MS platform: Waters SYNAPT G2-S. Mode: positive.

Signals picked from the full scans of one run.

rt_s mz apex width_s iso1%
87 157.077 4.5e3 15 -
87 145.050 4.5e3 12 -
87 130.066 4.4e3 15 -
87 261.099 4.0e3 15 -
87 158.060 3.4e3 15 -
91 257.113 1.5e4 16 16
91 260.150 7.1e3 12 -
91 279.095 2.9e3 25 -
94 249.085 4.8e3 15 -
94 122.025 4.4e3 24 -
94 227.104 3.3e3 15 -
99 262.165 3.1e4 17 -
99 334.113 9.6e3 20 -
99 193.045 9.0e3 37 -
99 152.032 5.5e3 13 -
99 350.086 2.6e3 12 -
102 166.073 8.4e4 20 -
102 231.084 3.0e4 20 -
102 223.106 2.9e4 17 -
102 182.080 8.6e3 17 -
102 151.061 7.9e3 29 -
102 230.080 6.5e3 17 -
102 334.186 5.3e3 20 -
102 180.064 5.2e3 36 -
102 230.139 4.7e3 17 -
107 120.081 1.2e5 17 7
107 171.064 6.0e4 17 6
107 282.119 5.1e4 17 -
107 290.160 4.8e4 17 13
107 173.081 3.7e4 17 -
107 169.098 2.6e4 17 -
107 206.045 2.1e4 25 -
107 103.055 1.4e4 20 -
107 191.082 1.2e4 13 -
107 331.099 1.1e4 20 -
107 211.108 7.5e3 17 -
107 367.063 5.7e3 22 -
107 107.050 4.8e3 17 -
107 156.078 4.7e3 24 -
107 121.029 4.5e3 25 -
107 327.069 3.5e3 12 -
107 252.073 3.5e3 17 -
111 350.067 4.1e5 12 13
111 348.069 2.3e5 12 -
111 247.129 1.1e5 12 -
111 201.124 6.1e4 12 8
111 302.196 5.1e4 12 -
111 132.045 4.4e4 12 -
111 302.160 2.7e4 20 17
111 509.151 2.6e4 13 -
111 303.095 2.5e4 29 16
111 279.134 2.1e4 25 -
111 217.105 1.3e4 17 -
111 229.119 1.1e4 17 -
111 184.097 1.1e4 17 -
111 167.082 8.4e3 24 -
111 381.079 8.2e3 20 -
111 209.093 6.8e3 17 -
111 267.133 5.8e3 24 -
111 274.092 5.5e3 32 -
111 286.140 5.4e3 21 -
111 326.133 5.0e3 17 -
111 338.088 4.7e3 20 -
111 110.072 4.1e3 24 -
111 307.126 3.5e3 37 -
111 116.071 3.4e3 46 -
111 224.091 2.5e3 29 -
116 188.071 1.4e6 12 -
116 146.061 6.4e5 12 -
116 270.110 5.7e5 12 -
116 118.066 1.8e5 16 -
116 205.097 1.3e5 21 -
116 211.058 1.2e5 16 -
116 281.112 5.6e4 16 -
116 207.111 4.3e4 21 -
116 159.092 4.0e4 16 -
116 172.038 2.7e4 16 -
116 281.099 2.7e4 24 -
116 195.113 2.0e4 16 -
116 235.108 2.0e4 12 -
116 132.102 1.6e4 21 -
116 259.115 1.5e4 12 -
116 157.084 1.2e4 21 -
116 160.076 1.1e4 21 -
116 126.092 1.0e4 21 -
116 150.056 9.6e3 16 -
116 344.206 8.6e3 16 -
116 137.060 8.3e3 29 -
116 277.118 5.0e3 16 -
116 255.134 4.9e3 16 -
116 255.084 4.7e3 21 -
116 269.150 4.6e3 25 -
116 172.097 3.6e3 20 -
116 376.171 3.5e3 17 -
116 196.097 2.9e3 20 -
119 190.050 1.3e5 21 -
119 385.147 5.2e4 17 18
119 162.055 5.2e4 17 -
119 309.142 4.0e4 21 -
119 136.062 1.7e4 21 -
119 166.087 1.5e4 29 12
119 333.116 1.5e4 29 -
119 151.039 1.1e4 12 -
119 153.055 1.0e4 16 -
119 197.129 8.3e3 16 -
119 319.135 7.8e3 29 -
119 238.106 6.4e3 17 -
119 194.081 6.2e3 17 -
119 134.097 5.1e3 21 -
119 125.060 4.4e3 17 -
119 212.090 4.4e3 33 -
119 258.078 3.7e3 21 -
119 236.090 3.1e3 12 -
123 446.141 2.8e5 21 -
123 318.191 2.7e5 21 -
123 431.149 2.8e4 17 -
123 362.084 1.2e4 24 -
123 346.222 1.0e4 24 -
123 327.087 9.1e3 16 -
123 177.103 7.6e3 29 -
123 317.120 7.5e3 16 -
123 135.092 5.5e3 34 -
123 327.141 5.3e3 29 -
123 403.157 5.0e3 24 -
123 425.142 4.7e3 29 30
123 177.055 4.4e3 21 -
123 180.102 3.6e3 38 -
123 286.072 3.4e3 25 -
123 469.203 3.1e3 41 -
123 357.117 2.5e3 38 -
128 395.094 6.9e4 17 16
128 311.121 6.7e4 29 -
128 330.191 3.6e4 13 -
128 219.063 1.9e4 26 -
128 259.100 1.5e4 13 -
128 297.142 1.3e4 33 -
128 401.141 1.1e4 17 -
128 192.105 1.0e4 29 -
128 271.097 9.2e3 17 -
128 303.141 9.0e3 17 -
128 174.056 8.1e3 29 -
128 181.086 7.8e3 17 -
128 263.102 7.5e3 38 -
128 443.188 7.1e3 29 -
128 403.114 6.8e3 29 -
128 163.076 6.0e3 17 -
128 179.070 5.9e3 21 -
128 241.105 5.2e3 38 -
128 225.074 5.0e3 38 -
128 423.126 4.5e3 21 -
128 381.115 4.3e3 41 -
128 135.081 4.0e3 26 -
128 272.094 4.0e3 21 -
128 443.152 3.8e3 21 -
128 325.126 3.6e3 29 -
128 429.171 3.2e3 21 -
128 445.164 2.5e3 29 -
131 237.074 5.4e4 17 -
131 340.175 4.4e4 17 21
131 399.127 2.9e4 22 -
131 427.193 2.1e4 29 23
131 439.157 1.7e4 26 -
131 383.131 1.0e4 37 23
131 134.061 9.1e3 17 -
131 441.172 8.5e3 29 17
131 133.102 7.3e3 17 -
131 156.102 4.3e3 38 -
131 467.189 4.3e3 29 -
131 387.160 4.1e3 34 -
131 119.086 3.5e3 61 -
131 221.079 3.3e3 38 -
131 199.096 3.1e3 36 -
131 105.070 2.8e3 33 -
136 130.051 1.6e6 13 5
136 136.076 2.3e5 17 -
136 129.066 2.1e5 13 -
136 247.108 1.7e5 17 -
136 147.077 1.1e5 13 6
136 270.074 4.1e4 17 -
136 220.097 3.7e4 13 -
136 255.118 3.6e4 13 -
136 118.066 3.0e4 21 14
136 120.081 1.9e4 17 -
136 152.071 1.2e4 17 -
136 340.102 1.1e4 22 -
136 164.071 8.8e3 22 -
140 265.117 1.1e6 13 -
140 283.115 9.7e4 17 15
140 243.134 6.0e4 21 -
140 267.121 1.6e4 21 -
140 185.024 6.4e3 21 -
140 152.033 3.7e3 21 -
145 285.131 6.0e4 24 -
145 374.084 5.2e4 17 18
145 239.089 3.8e4 21 -
145 130.066 3.0e4 21 10
145 425.178 8.9e3 34 -
145 195.063 8.7e3 24 -
145 323.074 7.8e3 37 -
145 145.066 6.7e3 25 -
145 350.086 6.6e3 16 -
145 342.191 5.8e3 34 24
145 326.196 5.6e3 16 -
145 223.095 5.3e3 16 -
145 371.132 4.0e3 20 -
148 288.084 7.8e4 12 -
148 302.196 4.7e4 17 16
148 411.162 4.5e4 29 -
148 495.183 2.7e4 12 -
148 165.091 1.6e4 17 -
148 367.136 1.5e4 25 -
148 493.167 1.3e4 34 -
148 335.074 1.1e4 12 -
148 356.074 1.0e4 17 -
148 471.219 9.5e3 17 -
148 269.136 6.2e3 17 -
148 316.211 5.9e3 58 -
148 259.133 4.8e3 20 -
148 334.092 4.6e3 20 -
148 191.106 4.3e3 17 -
148 261.147 4.0e3 20 -
148 176.071 3.9e3 17 -
148 306.097 3.4e3 17 -
148 135.117 2.9e3 17 -
148 309.131 2.9e3 29 -
148 413.175 2.5e3 29 -
152 225.110 1.6e5 16 -
152 369.152 8.2e4 16 -
152 135.045 4.8e4 16 -
152 237.074 2.6e4 16 -
152 146.060 1.5e4 12 -
152 241.105 8.3e3 20 -
152 423.162 7.6e3 29 32
152 107.050 5.9e3 16 -
152 149.097 5.8e3 16 -
152 387.126 5.3e3 16 -
152 193.121 4.1e3 20 -
152 251.126 3.7e3 16 -
152 107.086 2.4e3 37 -
157 328.212 1.5e4 20 -
157 260.186 1.1e4 17 -
157 277.143 5.1e3 20 -
157 170.060 3.6e3 22 -
157 453.173 3.0e3 29 -
160 307.079 2.6e5 20 -
160 199.022 1.0e5 13 -
160 232.986 6.7e4 17 7
160 451.193 1.3e4 17 -
160 177.128 1.1e4 13 -
160 181.011 1.1e4 20 -
160 429.211 9.8e3 25 -
160 137.060 9.2e3 17 -
160 411.201 7.6e3 24 -
160 121.066 4.9e3 13 -
160 309.083 4.8e3 34 -
160 248.959 2.7e3 17 -
160 238.107 2.7e3 12 -
160 203.071 2.5e3 20 -
160 207.138 2.5e3 46 -
160 133.065 2.4e3 74 -
165 442.981 2.7e4 17 -
165 226.969 2.6e4 17 -
165 436.964 1.7e4 17 -
165 652.976 1.6e4 17 -
165 267.995 1.2e4 17 -
165 646.960 1.1e4 17 -
165 163.007 7.5e3 17 -
165 147.984 5.0e3 17 -
165 179.987 5.0e3 17 -
165 270.033 3.6e3 24 -
165 349.990 3.3e3 17 -
165 153.029 3.1e3 17 -
165 421.146 3.1e3 17 -
165 252.018 2.4e3 17 -
169 344.207 9.3e4 17 -
169 397.110 1.3e4 13 -
169 221.078 6.5e3 17 15
169 175.148 5.4e3 17 -
169 197.081 4.7e3 24 -
169 287.001 4.4e3 20 -
169 167.071 3.0e3 25 -
169 249.110 2.9e3 41 -
169 239.126 2.4e3 29 -
174 399.126 3.4e4 15 18
174 223.094 1.3e4 15 -
174 427.193 1.1e4 15 -
174 403.157 1.0e4 15 -
174 483.146 8.8e3 37 -
174 451.157 8.7e3 12 -
174 471.219 7.6e3 15 21
174 301.114 5.3e3 29 -
174 129.067 5.0e3 20 -
174 305.186 4.8e3 15 -
174 307.115 3.4e3 24 -
174 235.133 2.9e3 15 -
174 275.126 2.8e3 20 -
177 302.142 2.4e4 17 -
177 451.193 1.5e4 17 27
177 300.088 1.1e4 25 14
177 207.101 8.7e3 17 -
177 287.100 8.0e3 29 -
177 330.227 6.0e3 49 -
177 209.079 5.8e3 17 -
177 189.091 4.3e3 17 -
177 217.159 4.2e3 20 -
177 151.076 3.7e3 24 -
177 161.097 3.5e3 17 -
177 396.168 2.7e3 29 -
181 463.157 9.9e3 24 24
181 367.137 5.2e3 20 -
181 180.102 4.0e3 15 -
181 123.081 3.9e3 15 -
185 191.070 7.0e3 15 -
185 267.121 6.6e3 20 -
185 369.152 3.4e3 17 -
185 427.157 2.7e3 32 -
189 387.163 1.6e4 20 -
189 291.131 1.2e4 13 -
189 495.184 1.1e4 13 -
189 225.111 5.0e3 17 -
189 449.178 2.7e3 20 -
194 453.209 9.0e3 33 35
194 385.146 6.7e3 40 -
194 279.131 6.7e3 12 -
194 199.022 5.2e3 17 -
194 455.225 5.1e3 49 32
194 146.061 2.5e3 28 -
197 477.173 5.5e5 17 21
197 165.092 3.0e5 17 -
197 301.141 1.7e5 17 -
197 346.223 4.5e4 20 -
197 137.097 2.9e4 17 -
197 261.149 2.2e4 25 -
197 345.152 2.1e4 20 -
197 499.154 1.6e4 17 -
197 386.148 8.1e3 25 -
197 109.102 5.0e3 20 -
197 119.086 4.9e3 17 -
197 217.123 2.7e3 28 -
202 221.079 4.5e4 15 -
202 237.044 1.7e4 15 -
202 135.081 1.1e4 12 -
202 153.092 9.3e3 15 -
202 193.054 7.9e3 25 -
202 469.203 6.9e3 24 -
202 293.136 3.8e3 15 -
202 293.147 3.8e3 28 -
202 163.076 3.7e3 17 -
202 277.143 3.3e3 15 -
202 203.071 3.3e3 20 -
202 239.127 2.8e3 15 -
202 423.128 2.7e3 32 -
202 209.079 2.6e3 20 -
206 164.071 3.3e3 28 -
209 170.060 1.2e5 15 -
209 344.243 2.2e4 15 -
209 302.196 1.6e4 20 -
209 304.158 1.2e4 15 -
209 287.131 6.1e3 17 -
209 115.055 5.2e3 15 -
209 359.131 4.8e3 37 -
209 225.110 4.3e3 15 -
209 328.212 4.2e3 20 -
209 209.117 4.1e3 15 -
209 267.121 4.0e3 28 -
209 149.060 3.7e3 28 -
209 305.186 3.6e3 15 -
209 295.188 3.6e3 24 -
209 191.107 2.5e3 15 -
209 365.121 2.4e3 44 -
214 407.167 6.4e3 13 -
214 231.136 2.5e3 24 -
214 465.137 2.5e3 20 -
217 130.066 1.4e4 21 -
217 383.131 1.0e4 21 -
217 421.146 4.8e3 21 -
217 379.100 3.0e3 13 -
222 449.141 1.8e4 21 -
222 457.146 7.5e3 24 -
222 497.126 3.4e3 17 -
222 113.987 3.0e3 12 -
222 233.117 2.6e3 17 -
226 483.147 2.0e4 28 23
226 425.177 1.4e4 17 -
226 305.186 8.6e3 17 -
226 481.131 6.0e3 17 28
226 425.144 5.6e3 28 29
226 397.147 3.4e3 17 -
226 269.136 3.2e3 17 -
226 407.132 2.6e3 37 -
230 185.115 1.1e4 12 -
230 251.126 3.2e3 20 -
230 180.102 2.9e3 23 -
234 265.105 1.0e4 20 14
234 471.183 3.2e3 16 -
237 451.193 2.5e3 15 -
242 509.162 3.6e4 17 23
242 328.212 2.1e4 13 18
242 227.060 1.6e4 12 -
242 197.081 1.5e4 17 -
